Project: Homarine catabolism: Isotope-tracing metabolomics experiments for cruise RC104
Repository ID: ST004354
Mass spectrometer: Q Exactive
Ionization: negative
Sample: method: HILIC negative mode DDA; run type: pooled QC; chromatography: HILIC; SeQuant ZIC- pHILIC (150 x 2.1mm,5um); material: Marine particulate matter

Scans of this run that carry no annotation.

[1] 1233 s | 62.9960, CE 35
mz:62.996 ab:999

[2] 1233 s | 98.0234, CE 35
mz:64.927 ab:20
mz:66.009 ab:35
mz:70.029 ab:36
mz:75.082 ab:17
mz:80.024 ab:29
mz:92.950 ab:16
mz:98.024 ab:999

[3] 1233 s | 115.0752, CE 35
mz:50.936 ab:36
mz:71.013 ab:51
mz:71.049 ab:184
mz:73.039 ab:263
mz:74.993 ab:470
mz:75.066 ab:31
mz:80.016 ab:34
mz:89.013 ab:79
mz:97.930 ab:45
mz:115.075 ab:999

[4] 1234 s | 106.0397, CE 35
mz:64.018 ab:100
mz:65.013 ab:154
mz:79.029 ab:9
mz:83.897 ab:5
mz:106.040 ab:999

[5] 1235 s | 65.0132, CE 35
mz:64.005 ab:22
mz:64.969 ab:5
mz:65.013 ab:999

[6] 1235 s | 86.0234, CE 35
mz:50.973 ab:37
mz:68.013 ab:56
mz:69.007 ab:39
mz:83.059 ab:40
mz:86.023 ab:999

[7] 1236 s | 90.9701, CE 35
mz:50.002 ab:115
mz:59.966 ab:8
mz:64.005 ab:9
mz:64.018 ab:15
mz:65.013 ab:9
mz:74.073 ab:6
mz:74.990 ab:122
mz:76.064 ab:6
mz:90.970 ab:999

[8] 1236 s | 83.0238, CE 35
mz:65.013 ab:20
mz:68.000 ab:5
mz:83.024 ab:999

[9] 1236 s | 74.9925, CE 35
mz:74.993 ab:999

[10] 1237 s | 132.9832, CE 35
mz:65.013 ab:22
mz:67.029 ab:6
mz:74.993 ab:83
mz:91.029 ab:22
mz:92.024 ab:7
mz:92.032 ab:10
mz:93.000 ab:16
mz:105.045 ab:8
mz:106.040 ab:25
mz:132.983 ab:999

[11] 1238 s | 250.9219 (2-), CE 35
mz:74.993 ab:231
mz:202.947 ab:256
mz:215.937 ab:539
mz:224.942 ab:772
mz:225.443 ab:397
mz:237.932 ab:676
mz:238.433 ab:223
mz:268.965 ab:999
mz:276.943 ab:986
mz:294.954 ab:226

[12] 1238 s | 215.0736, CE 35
mz:65.957 ab:105
mz:66.965 ab:204
mz:93.053 ab:43
mz:144.000 ab:58
mz:144.008 ab:40
mz:147.100 ab:81
mz:148.961 ab:118
mz:149.116 ab:132
mz:174.940 ab:37
mz:215.074 ab:999

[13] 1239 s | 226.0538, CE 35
mz:57.033 ab:851
mz:63.961 ab:21
mz:64.969 ab:32
mz:74.993 ab:43
mz:92.049 ab:94
mz:93.033 ab:27
mz:141.000 ab:268
mz:156.012 ab:999
mz:199.062 ab:48
mz:226.054 ab:498

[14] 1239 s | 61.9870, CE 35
mz:60.992 ab:9
mz:61.987 ab:999
mz:61.995 ab:519

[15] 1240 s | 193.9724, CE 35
mz:61.987 ab:17
mz:74.992 ab:16
mz:82.040 ab:17
mz:98.919 ab:12
mz:109.039 ab:16
mz:136.044 ab:13
mz:136.939 ab:24
mz:167.035 ab:17
mz:191.975 ab:36
mz:193.972 ab:999

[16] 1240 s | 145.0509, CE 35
mz:64.018 ab:33
mz:65.013 ab:95
mz:73.046 ab:24
mz:77.013 ab:104
mz:91.029 ab:47
mz:101.060 ab:33
mz:104.024 ab:25
mz:105.032 ab:27
mz:118.040 ab:999
mz:145.051 ab:390

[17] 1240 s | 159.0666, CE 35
mz:65.013 ab:576
mz:74.993 ab:755
mz:78.918 ab:999
mz:91.029 ab:129
mz:93.053 ab:156
mz:106.040 ab:992
mz:118.040 ab:310
mz:119.048 ab:185
mz:132.056 ab:579
mz:159.067 ab:737

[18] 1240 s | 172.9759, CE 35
mz:65.013 ab:64
mz:74.993 ab:443
mz:90.970 ab:64
mz:91.029 ab:45
mz:132.056 ab:102
mz:132.983 ab:999
mz:133.984 ab:49
mz:146.035 ab:76
mz:154.959 ab:188
mz:172.976 ab:864

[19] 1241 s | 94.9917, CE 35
mz:68.013 ab:23
mz:76.969 ab:999
mz:94.992 ab:659

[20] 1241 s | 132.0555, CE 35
mz:50.002 ab:48
mz:64.018 ab:71
mz:65.013 ab:135
mz:67.029 ab:699
mz:74.993 ab:164
mz:81.045 ab:244
mz:91.029 ab:999
mz:93.000 ab:41
mz:105.045 ab:322
mz:132.056 ab:878

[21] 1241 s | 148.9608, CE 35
mz:65.013 ab:19
mz:65.997 ab:12
mz:74.993 ab:586
mz:75.993 ab:20
mz:106.040 ab:46
mz:122.035 ab:16
mz:148.961 ab:999

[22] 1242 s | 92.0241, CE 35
mz:50.002 ab:77
mz:51.006 ab:25
mz:65.013 ab:999
mz:92.024 ab:591

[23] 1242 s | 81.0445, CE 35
mz:50.991 ab:6
mz:52.028 ab:6
mz:56.916 ab:7
mz:59.080 ab:6
mz:64.018 ab:53
mz:65.013 ab:161
mz:81.045 ab:999

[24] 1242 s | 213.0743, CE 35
mz:63.961 ab:105
mz:64.969 ab:215
mz:92.049 ab:29
mz:93.053 ab:34
mz:136.043 ab:28
mz:141.001 ab:35
mz:142.004 ab:47
mz:147.100 ab:74
mz:149.116 ab:125
mz:213.078 ab:999

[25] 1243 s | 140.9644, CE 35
mz:63.961 ab:51
mz:74.993 ab:999
mz:99.055 ab:31

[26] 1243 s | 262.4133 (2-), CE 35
mz:217.296 ab:337
mz:235.933 ab:323
mz:236.434 ab:332
mz:249.911 ab:674
mz:257.929 ab:678
mz:258.429 ab:999
mz:258.929 ab:967
mz:262.414 ab:654
mz:271.418 ab:456
mz:271.918 ab:393

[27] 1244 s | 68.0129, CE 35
mz:50.002 ab:352
mz:65.997 ab:30
mz:68.013 ab:999

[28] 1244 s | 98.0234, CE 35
mz:63.974 ab:18
mz:66.009 ab:45
mz:70.029 ab:45
mz:80.013 ab:24
mz:80.024 ab:30
mz:87.083 ab:23
mz:98.024 ab:999

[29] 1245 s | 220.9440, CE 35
mz:74.993 ab:999
mz:75.993 ab:91
mz:185.959 ab:112
mz:190.974 ab:131
mz:194.957 ab:249
mz:203.964 ab:107
mz:207.948 ab:336
mz:207.957 ab:104
mz:216.954 ab:137
mz:220.945 ab:447

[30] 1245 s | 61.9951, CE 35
mz:60.992 ab:9
mz:61.987 ab:999
mz:61.995 ab:522
